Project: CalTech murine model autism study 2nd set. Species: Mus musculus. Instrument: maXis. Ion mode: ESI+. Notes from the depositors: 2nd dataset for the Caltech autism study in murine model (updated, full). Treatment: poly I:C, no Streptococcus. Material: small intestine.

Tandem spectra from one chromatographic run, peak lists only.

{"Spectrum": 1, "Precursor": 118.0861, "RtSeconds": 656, "mass_to_charge": [101.0562,118.0857], "RelativeIntensity": [4,100]}

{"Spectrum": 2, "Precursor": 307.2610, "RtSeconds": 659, "mass_to_charge": [90.0623,95.0229,192.9087,207.1433,211.1490,225.8715,235.0937,243.9383,248.1358,301.8795,305.2436,307.2644], "RelativeIntensity": [7,6,6,4,3,5,4,8,7,6,9,100]}

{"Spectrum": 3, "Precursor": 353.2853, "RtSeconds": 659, "mass_to_charge": [95.0162,149.1000,168.9101,184.0814,195.0685,227.0552,234.1834,253.1095,286.2020,287.0769,331.2058,331.3060,332.3090,349.3112,351.2170,351.2437,351.2915,353.2850], "RelativeIntensity": [5,5,3,3,4,3,4,5,4,4,3,6,4,3,10,7,5,100]}

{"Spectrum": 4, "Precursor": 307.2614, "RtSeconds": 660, "mass_to_charge": [132.0770,213.0655,240.1167,244.9220,265.2062,282.8939,285.1880,285.3256,287.2831,305.1541,305.2426,305.2996,307.2654], "RelativeIntensity": [7,6,5,5,6,5,6,8,7,6,6,5,100]}

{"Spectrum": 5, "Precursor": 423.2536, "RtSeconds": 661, "mass_to_charge": [127.9848,158.9979,163.0304,174.9917,179.0061,184.0711,187.0192,189.0053,341.2093,359.2105,360.2314,376.3117,377.2244,379.2058,379.2288,395.2277,397.2193,400.2370,401.2391,402.2368,421.2459,423.2487], "RelativeIntensity": [14,39,19,54,20,17,17,69,26,44,20,15,61,20,16,100,25,89,25,41,20,16]}

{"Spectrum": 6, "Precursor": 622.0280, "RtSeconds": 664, "mass_to_charge": [87.0436,164.9202,189.1301,204.0635,234.0534,267.9239,289.9376,311.2969,330.9580,331.9603,407.2971,412.3644,458.0044,475.9949,477.9479,540.0030,579.3920,602.0234,619.3672,620.1760,620.3597,622.0294], "RelativeIntensity": [8,5,3,3,3,4,4,6,3,5,5,4,3,7,3,7,3,3,11,3,6,100]}

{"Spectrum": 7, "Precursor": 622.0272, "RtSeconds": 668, "mass_to_charge": [75.9224,87.0438,111.0851,115.0750,117.0885,172.9897,189.1317,287.9351,329.9579,331.9519,333.9484,360.8947,393.9709,455.9766,476.0170,540.0049,558.0269,573.3703,619.3582,619.3831,620.3616,622.0303], "RelativeIntensity": [3,20,3,4,7,3,7,3,6,3,3,3,3,3,3,10,4,4,5,6,3,100]}

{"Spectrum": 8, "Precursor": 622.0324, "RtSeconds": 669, "mass_to_charge": [87.0444,99.0834,117.0892,145.0855,175.1355,195.1525,209.1133,245.9364,247.9370,288.9293,309.9612,329.0150,393.9735,475.9939,540.0070,541.0036,558.0258,611.4145,619.3697,620.3668,620.4631,622.0302], "RelativeIntensity": [10,3,8,3,4,3,3,4,3,3,3,3,4,3,5,3,3,3,6,6,5,100]}

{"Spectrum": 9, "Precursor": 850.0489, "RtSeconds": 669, "mass_to_charge": [184.0757,234.9709,263.0050,270.8010,276.9754,283.2817,313.1750,341.9349,449.3181,478.0430,543.9473,675.9854,676.9969,719.1492,786.6541,807.9985,809.0021,810.0182,832.5818,833.5850,846.5840,850.0488], "RelativeIntensity": [15,4,6,4,5,5,5,4,6,4,6,9,6,6,5,100,18,5,6,7,10,54]}

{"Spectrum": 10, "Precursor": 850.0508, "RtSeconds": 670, "mass_to_charge": [128.0682,129.0775,184.0746,185.0738,245.9357,250.9131,305.9706,386.2712,471.9582,523.9510,543.9615,563.9574,655.9703,675.9857,808.0014,808.9657,809.0149,809.9971,830.5662,846.5679,848.5467,850.0465], "RelativeIntensity": [5,4,44,4,8,6,5,5,6,6,4,8,6,6,100,7,10,5,4,5,7,30]}

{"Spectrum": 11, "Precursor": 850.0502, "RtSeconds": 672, "mass_to_charge": [81.0676,165.0949,167.0285,184.0729,186.0764,245.9326,280.2429,306.9556,308.0973,409.3116,471.8490,568.8672,583.9733,619.3826,666.5407,675.8450,675.9906,693.9988,808.0045,809.0061,847.6042,850.0503], "RelativeIntensity": [6,6,6,32,7,6,5,6,5,6,7,6,6,6,6,6,20,6,100,21,11,35]}

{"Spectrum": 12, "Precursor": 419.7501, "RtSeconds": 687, "mass_to_charge": [86.0918,95.0817,154.9940,163.0167,166.9988,176.9875,184.0741,185.0214,189.0030,197.0498,201.0099,207.0682,225.0419,234.0786,277.0623,291.1280,349.1886,358.1728,359.1524,361.1616,362.1700,419.7472], "RelativeIntensity": [50,30,36,66,31,31,73,34,41,44,33,31,44,32,33,41,44,63,35,100,41,52]}

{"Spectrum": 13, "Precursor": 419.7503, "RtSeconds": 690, "mass_to_charge": [86.0959,125.0028,163.0149,171.0078,177.0186,181.0275,184.0733,189.0103,203.0257,215.0183,219.0641,222.9977,227.0207,229.0427,243.0354,351.6927,358.1662,361.1671,362.1656,363.1613,406.2756,419.7491], "RelativeIntensity": [16,17,46,14,12,16,100,25,19,18,13,15,13,24,14,15,19,64,16,19,17,20]}

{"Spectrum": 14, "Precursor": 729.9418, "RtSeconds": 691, "mass_to_charge": [184.0739,186.0739,204.0865,264.2690,265.2510,282.2809,300.2896,536.5059,554.5178,572.5264,573.5319,589.5290], "RelativeIntensity": [100,5,6,16,6,16,5,7,29,41,5,6]}

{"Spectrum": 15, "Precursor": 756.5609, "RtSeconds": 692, "mass_to_charge": [146.9814,184.0729,613.5447,754.5281,756.5604], "RelativeIntensity": [2,31,1,3,100]}

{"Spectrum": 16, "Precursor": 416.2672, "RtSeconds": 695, "mass_to_charge": [97.0273,99.0454,145.0472,155.0036,181.0236,188.0257,201.0092,234.0299,236.9874,342.2055,361.1623,371.1542,394.7592,395.7526,396.2546,396.7519,397.2570,397.7520,404.7550,405.2568,405.7636,406.2650], "RelativeIntensity": [14,9,11,10,9,9,13,13,9,11,10,10,14,100,55,19,21,12,81,17,16,24]}

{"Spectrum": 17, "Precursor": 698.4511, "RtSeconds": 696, "mass_to_charge": [87.0443,125.0012,184.0733,203.1258,229.1476,695.9726,696.4714,698.4533], "RelativeIntensity": [11,6,96,6,5,18,20,100]}

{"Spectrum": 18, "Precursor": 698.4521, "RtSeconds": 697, "mass_to_charge": [87.0441,125.0007,184.0736,200.1196,695.9740,696.4758,698.4525], "RelativeIntensity": [7,6,100,6,19,10,89]}

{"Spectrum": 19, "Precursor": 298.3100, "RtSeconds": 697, "mass_to_charge": [83.0873,96.0247,97.1005,129.0038,177.1329,203.1584,226.7793,228.8754,233.8992,236.1967,238.2551,256.2620,257.2427,259.2512,294.0122,296.2950,298.3125], "RelativeIntensity": [4,7,8,7,5,4,3,6,6,6,5,5,5,5,5,3,100]}

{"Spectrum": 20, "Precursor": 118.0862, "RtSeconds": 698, "mass_to_charge": [100.1017,118.0865], "RelativeIntensity": [4,100]}

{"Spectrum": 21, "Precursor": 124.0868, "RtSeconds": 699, "mass_to_charge": [115.9661,124.0865], "RelativeIntensity": [6,100]}

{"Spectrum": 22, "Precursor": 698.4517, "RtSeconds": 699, "mass_to_charge": [124.9993,184.0746,264.2705,675.9451,695.9721,696.4752,698.4506], "RelativeIntensity": [10,100,5,4,15,12,68]}

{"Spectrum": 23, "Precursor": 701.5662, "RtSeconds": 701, "mass_to_charge": [184.0739,698.4482,698.9556,699.4608,701.5673], "RelativeIntensity": [100,19,15,6,14]}

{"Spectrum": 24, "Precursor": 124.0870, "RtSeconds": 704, "mass_to_charge": [84.0798,124.0863], "RelativeIntensity": [6,100]}

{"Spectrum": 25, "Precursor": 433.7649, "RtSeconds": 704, "mass_to_charge": [86.0998,109.0892,142.9835,163.0108,179.0138,184.0749,189.0048,203.0239,209.0118,225.0421,229.0346,231.0685,233.9737,247.0597,249.0790,263.0623,267.2695,269.0795,359.1516,361.1642,404.7623,414.3763], "RelativeIntensity": [27,20,32,20,37,100,40,22,26,42,20,21,31,24,21,27,29,22,22,70,21,32]}

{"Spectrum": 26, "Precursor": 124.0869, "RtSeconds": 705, "mass_to_charge": [123.0573,123.0919,123.9685,124.0395,124.0871], "RelativeIntensity": [5,14,6,11,100]}

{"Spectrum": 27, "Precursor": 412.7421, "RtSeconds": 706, "mass_to_charge": [85.0987,97.1049,131.0008,142.9927,188.9448,203.1780,205.1963,206.0132,215.0448,228.9412,231.0069,231.0319,233.9658,258.0130,267.2678,268.2637,269.9648,296.9740,395.2659,410.1754,410.4734,411.2007], "RelativeIntensity": [9,7,13,7,10,8,8,8,8,8,8,7,19,9,7,8,7,8,8,9,100,8]}

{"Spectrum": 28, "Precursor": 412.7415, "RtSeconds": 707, "mass_to_charge": [91.0527,107.0946,132.9953,147.1143,149.1346,172.9017,195.0681,203.0383,215.9609,223.2689,230.9415,241.0572,263.0555,267.2676,310.2922,321.0480,323.1578,343.1873,345.2031,364.1868,366.6798,410.4721], "RelativeIntensity": [9,11,9,9,8,10,8,9,8,9,9,9,9,20,8,8,10,10,9,9,8,100]}

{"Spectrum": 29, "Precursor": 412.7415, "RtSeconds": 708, "mass_to_charge": [87.0991,109.1036,123.1138,124.0151,156.9868,166.9990,177.0197,199.0258,215.9570,252.0245,257.0538,267.2642,343.1517,343.1839,362.2008,363.1555,364.1288,392.3139,393.3878,399.0537,410.4720,410.7778], "RelativeIntensity": [8,14,10,9,10,9,7,7,8,7,9,13,7,8,7,10,9,10,9,9,100,9]}

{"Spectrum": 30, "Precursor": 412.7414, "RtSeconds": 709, "mass_to_charge": [85.1048,86.0959,91.0528,93.0731,164.9849,172.0126,173.2132,174.9376,189.0247,191.0297,233.9625,311.0825,312.0945,358.1708,359.1674,361.1710,366.6679,386.0339,389.7627,403.8272,410.4717,411.2342], "RelativeIntensity": [10,13,10,11,10,11,12,11,11,9,15,10,12,12,16,18,11,13,11,11,100,14]}

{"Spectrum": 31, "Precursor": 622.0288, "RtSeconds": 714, "mass_to_charge": [226.9166,243.9406,246.8030,250.9731,313.2759,339.3018,342.2318,350.1168,393.9651,476.0000,477.9821,505.3077,506.3556,507.3723,526.3522,540.0031,618.4171,619.3727,619.9493,620.3518,620.4481,622.0291], "RelativeIntensity": [4,3,3,3,4,4,3,4,4,3,4,3,4,4,4,7,6,18,4,7,3,100]}

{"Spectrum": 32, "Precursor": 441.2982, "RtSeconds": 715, "mass_to_charge": [87.0341,107.0746,140.9830,181.0052,184.0733,184.8852,190.1248,233.1876,244.2675,291.0692,315.1561,321.2037,334.1638,352.0341,362.2439,371.1963,399.2281,401.0376,419.2603,438.4103,439.3755,441.2962], "RelativeIntensity": [4,9,5,7,5,10,6,5,6,5,9,5,5,7,5,4,7,4,4,4,7,100]}

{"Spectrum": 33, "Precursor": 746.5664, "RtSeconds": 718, "mass_to_charge": [146.9821,184.0739,185.0732,282.2773,300.2966,308.2980,560.5104,568.5250,586.4900,586.5419,587.5472,603.5383,604.5338,605.4951,605.5489,606.5540,684.4883,685.4944,743.5598,744.5798,744.8538,746.5654], "RelativeIntensity": [4,94,6,5,6,6,4,8,5,16,11,31,11,6,100,30,7,5,16,37,4,40]}

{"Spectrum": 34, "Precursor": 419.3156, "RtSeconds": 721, "mass_to_charge": [85.0998,86.0963,121.0251,127.1504,149.0236,150.0228,167.0324,171.0078,184.0770,216.9576,225.0145,242.0121,251.0828,275.1683,276.1776,293.1710,294.1501,333.2236,350.2031,398.2712,417.2706,417.4326], "RelativeIntensity": [27,11,8,39,100,10,13,7,9,7,7,7,9,15,7,14,8,8,8,7,7,8]}

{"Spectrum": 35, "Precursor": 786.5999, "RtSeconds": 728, "mass_to_charge": [146.9831,184.0736,185.0775,782.5665,783.5696,784.5732,786.6030], "RelativeIntensity": [5,100,9,13,17,7,16]}

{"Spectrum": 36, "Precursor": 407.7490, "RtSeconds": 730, "mass_to_charge": [86.0953,145.0007,152.9859,155.0038,163.0131,167.0361,169.0171,170.9891,171.0165,174.9902,184.0737,189.0083,199.0252,241.0743,260.0068,283.1290,334.1737,337.1626,339.1710,352.1880,367.2044,407.7541], "RelativeIntensity": [50,20,24,35,100,32,25,24,22,27,46,25,25,20,32,20,29,88,29,25,27,20]}

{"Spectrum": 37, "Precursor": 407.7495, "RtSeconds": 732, "mass_to_charge": [95.0854,140.9792,163.0074,165.0076,167.0014,174.9921,176.9870,184.0757,185.0139,189.0040,190.9978,195.0669,203.0057,225.0510,251.0610,258.0029,334.1748,335.1768,337.1639,338.1683,339.1676,352.1861], "RelativeIntensity": [17,12,12,14,37,26,16,23,12,26,17,13,13,21,13,16,19,21,100,28,19,27]}

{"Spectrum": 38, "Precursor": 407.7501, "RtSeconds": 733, "mass_to_charge": [86.0953,95.0875,130.9992,144.9930,154.0008,154.9987,163.0173,171.0338,174.9971,184.0736,185.0103,189.0037,191.0011,229.0402,258.0049,263.1323,337.1675,338.1680,339.1686,367.3392,371.7235,407.7495], "RelativeIntensity": [53,28,23,24,20,54,38,21,21,92,30,25,25,20,57,23,100,46,58,30,21,36]}

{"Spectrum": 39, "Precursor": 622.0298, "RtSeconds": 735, "mass_to_charge": [183.9551,206.1411,267.9401,285.9479,287.9422,289.9452,290.0253,311.9472,319.2196,331.9487,393.9778,415.9700,475.9965,476.0398,477.9789,495.4702,540.0084,558.0144,573.3704,619.3659,619.4366,622.0280], "RelativeIntensity": [3,3,3,5,6,4,4,4,4,3,3,3,4,4,4,3,6,4,4,21,3,100]}

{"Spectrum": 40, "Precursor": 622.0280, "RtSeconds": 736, "mass_to_charge": [87.0349,163.9464,180.0868,189.1211,212.9259,227.9640,243.9446,247.9340,254.9278,309.9483,311.9455,333.9572,393.9572,540.0149,558.0024,605.4299,606.6456,619.3126,619.3779,620.3768,620.5239,622.0281], "RelativeIntensity": [3,3,6,3,3,7,4,6,3,4,4,3,4,11,6,3,4,3,15,16,4,100]}

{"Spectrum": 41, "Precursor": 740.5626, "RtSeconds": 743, "mass_to_charge": [123.1170,161.1318,184.0740,185.0747,186.0764,267.2655,302.2115,313.2781,337.2752,597.4865,598.4929,603.5344,604.5386,605.5479,736.5808,737.4805,737.5688,738.5084,740.5670], "RelativeIntensity": [6,3,24,3,4,4,4,9,3,31,18,74,14,9,7,5,5,15,100]}

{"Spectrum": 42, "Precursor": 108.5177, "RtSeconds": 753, "mass_to_charge": [97.0089,108.5173], "RelativeIntensity": [13,100]}

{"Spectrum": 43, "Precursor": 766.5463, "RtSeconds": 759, "mass_to_charge": [120.9665,133.1028,157.1232,164.0098,184.0730,185.0764,186.0812,354.2780,603.5374,623.5034,624.5051,625.5212,627.5371,629.5510,723.4954,762.5077,762.5919,763.5141,763.5978,764.5223,766.5369], "RelativeIntensity": [11,4,5,23,100,21,8,5,9,58,37,18,13,11,10,6,20,7,17,40,54]}

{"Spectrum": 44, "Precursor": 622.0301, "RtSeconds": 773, "mass_to_charge": [168.0755,186.1287,245.9386,329.9641,351.2179,393.9731,395.9693,413.9843,455.9864,540.0015,540.0424,558.0153,559.0271,573.3609,574.3726,576.3659,577.0463,618.5830,619.3647,619.4493,620.3669,622.0309], "RelativeIntensity": [4,4,4,4,4,5,4,4,6,4,5,3,4,7,3,4,4,5,36,5,11,100]}

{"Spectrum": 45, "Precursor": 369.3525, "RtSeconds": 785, "mass_to_charge": [93.0686,95.0844,107.0842,109.1003,119.0849,121.1006,125.1315,135.1194,147.1184,149.1339,161.1340,163.1470,165.1674,175.1479,179.1795,187.1482,235.2470,243.2092,273.2640,344.2483,367.2570,369.3494], "RelativeIntensity": [10,9,5,16,7,8,7,22,15,9,28,6,5,13,5,5,11,11,8,6,5,100]}

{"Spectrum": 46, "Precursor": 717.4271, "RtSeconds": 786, "mass_to_charge": [136.0937,151.1126,184.0542,184.0757,441.2134,497.2794,498.2820,499.2884,578.4998,578.5346,717.4228], "RelativeIntensity": [5,9,5,22,8,100,15,4,4,6,77]}

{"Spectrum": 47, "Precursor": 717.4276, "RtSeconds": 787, "mass_to_charge": [83.0877,87.0429,101.0970,127.1170,137.0961,184.0725,186.1384,193.1570,203.1253,205.2015,250.0302,345.2446,367.9714,441.2273,497.2804,498.2829,576.5104,577.5103,579.5356,714.4955,715.5594,717.4285], "RelativeIntensity": [8,16,8,6,6,49,6,22,8,6,8,10,9,14,89,42,8,10,11,7,7,100]}

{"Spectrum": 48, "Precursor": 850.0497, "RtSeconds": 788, "mass_to_charge": [184.0722,563.9799,675.9851,693.9908,807.9010,808.0008,809.0048,846.5972,850.0461], "RelativeIntensity": [13,5,10,5,6,100,22,5,27]}

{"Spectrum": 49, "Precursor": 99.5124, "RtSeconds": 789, "mass_to_charge": [74.9374,88.0034,97.0094,98.0039], "RelativeIntensity": [33,93,100,59]}

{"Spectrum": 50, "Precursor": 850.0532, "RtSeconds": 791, "mass_to_charge": [184.0713,223.0608,285.0101,355.0678,359.0274,371.1010,445.1213,446.1313,451.9481,655.9849,669.4822,695.9812,782.5579,784.4655,793.4789,800.5840,807.8436,807.9970,809.0059,846.5952,847.5759,850.0472], "RelativeIntensity": [15,8,13,22,11,24,21,11,8,8,9,7,8,10,7,7,9,100,16,12,8,32]}

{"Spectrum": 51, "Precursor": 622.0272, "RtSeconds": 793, "mass_to_charge": [118.0924,178.1256,185.9541,232.9240,247.9234,268.9178,269.9272,274.9348,287.9490,331.9598,351.9637,352.9388,361.0209,413.9828,457.9910,515.3139,540.0126,619.3671,619.4150,620.3625,620.4277,622.0265], "RelativeIntensity": [5,5,4,4,6,5,7,5,6,6,6,6,5,7,5,6,5,44,13,5,7,100]}

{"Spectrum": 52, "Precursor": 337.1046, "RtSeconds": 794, "mass_to_charge": [81.0725,117.9609,135.9635,145.0095,208.1021,215.8702,221.1123,242.8670,298.2851,319.2969,321.3194,326.9012,329.9662,335.1157,335.1429,335.2175,337.1049], "RelativeIntensity": [19,8,8,8,9,9,8,8,10,9,15,8,6,16,11,18,100]}

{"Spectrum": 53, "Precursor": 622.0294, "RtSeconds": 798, "mass_to_charge": [87.0436,124.9425,125.9902,175.1329,245.9381,248.9243,295.8525,329.9451,357.3051,363.2631,413.9738,477.9882,540.0016,558.0145,573.3824,619.3716,619.4384,619.5266,619.9193,620.3713,620.4453,622.0273], "RelativeIntensity": [8,3,6,5,3,3,4,3,3,3,3,4,6,3,5,43,3,4,3,20,3,100]}

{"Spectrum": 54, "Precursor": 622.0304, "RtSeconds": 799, "mass_to_charge": [87.0470,117.0908,234.2366,258.1396,269.9390,285.9517,289.9409,295.8647,310.9354,336.9522,393.9725,477.9902,515.3242,540.0076,553.7206,573.3604,579.2943,602.1428,619.3676,619.5429,620.3716,622.0293], "RelativeIntensity": [4,3,3,4,5,5,5,4,4,6,5,6,4,8,4,8,5,4,55,5,20,100]}

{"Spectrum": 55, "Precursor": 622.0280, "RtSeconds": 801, "mass_to_charge": [105.0661,156.1092,255.1574,287.9397,288.1950,308.1107,309.9550,335.0271,390.7502,439.2076,451.0143,495.2526,496.2759,540.0110,569.3250,573.3624,574.3648,607.3370,607.3879,619.3625,620.3778,622.0291], "RelativeIntensity": [4,4,5,6,5,4,4,6,4,12,5,6,5,13,5,8,7,5,17,40,14,100]}

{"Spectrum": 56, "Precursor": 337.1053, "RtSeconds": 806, "mass_to_charge": [86.0607,191.8761,221.0862,235.2828,239.1828,253.9028,268.0960,279.2417,289.8813,290.1247,300.8105,301.2069,317.2816,321.2925,329.9660,335.1856,335.2240,337.1045], "RelativeIntensity": [6,10,10,4,6,6,7,7,5,6,7,5,5,6,7,8,12,100]}

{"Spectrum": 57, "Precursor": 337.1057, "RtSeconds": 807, "mass_to_charge": [125.0203,133.0842,140.9816,174.9888,184.1764,195.0943,241.8898,258.8503,272.0208,280.9048,289.1829,293.9963,299.1659,299.2113,302.3037,309.1017,321.2681,335.1822,335.2391], "RelativeIntensity": [47,95,68,47,71,68,79,34,76,100,79,66,50,45,61,55,42,61,74]}

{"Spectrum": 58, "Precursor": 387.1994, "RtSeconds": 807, "mass_to_charge": [80.9390,82.9458,115.9655,137.1340,190.9039,259.9044,266.2484,283.1448,295.0745,295.1958,339.3556,341.1998,342.1766,342.7754,349.2701,363.1733,385.1853,385.2535,385.2922,387.1998], "RelativeIntensity": [3,5,8,6,7,6,7,4,6,7,5,8,4,3,6,7,7,39,25,100]}

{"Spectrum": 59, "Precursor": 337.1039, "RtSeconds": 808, "mass_to_charge": [95.0811,142.1302,143.0051,192.0856,200.0390,265.1046,275.1506,277.1007,279.2313,294.1651,321.3101,335.1094,335.1596,335.2167,337.1026], "RelativeIntensity": [4,11,15,4,7,6,8,10,5,6,5,6,11,22,100]}

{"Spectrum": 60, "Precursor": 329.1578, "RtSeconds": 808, "mass_to_charge": [80.9542,213.9312,231.8609,232.8964,238.0732,239.8788,240.8671,245.8776,248.8926,259.8979,263.8891,266.8889,280.9000,281.9048,282.8234,283.1544,287.0000,304.9214,307.3771,327.1744,327.2174,329.1559], "RelativeIntensity": [10,9,8,9,10,9,9,22,9,10,50,13,10,21,11,9,10,9,10,17,12,100]}

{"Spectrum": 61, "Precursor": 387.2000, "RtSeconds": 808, "mass_to_charge": [123.0426,141.9807,216.9296,254.1069,283.1498,323.9828,339.3378,341.1887,344.1948,349.1419,352.7969,361.3987,366.3000,369.1721,371.2714,385.1844,385.2235,385.2585,387.1953], "RelativeIntensity": [5,6,3,5,5,5,6,8,4,3,3,5,3,6,4,5,11,35,100]}

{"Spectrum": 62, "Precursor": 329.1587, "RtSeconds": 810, "mass_to_charge": [83.0484,137.0692,187.0365,234.8982,235.8964,243.8884,246.9053,259.8764,261.1128,263.8973,264.8847,265.8939,271.9132,281.9044,283.1514,286.9172,288.3192,293.0684,303.9210,304.9571,321.0860,329.1580], "RelativeIntensity": [6,7,6,11,9,6,7,8,7,15,8,13,7,9,24,10,8,7,8,6,8,100]}

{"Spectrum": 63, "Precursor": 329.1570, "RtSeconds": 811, "mass_to_charge": [90.9767,118.9669,180.9104,204.8522,239.0926,240.8824,248.8701,253.9059,261.8822,261.9068,264.8776,266.9032,271.1071,279.9129,281.9005,283.1585,287.9078,312.2851,313.2263,327.2128,327.3762,329.1595], "RelativeIntensity": [6,10,10,8,9,8,7,29,7,8,8,6,7,6,23,8,12,7,7,8,7,100]}
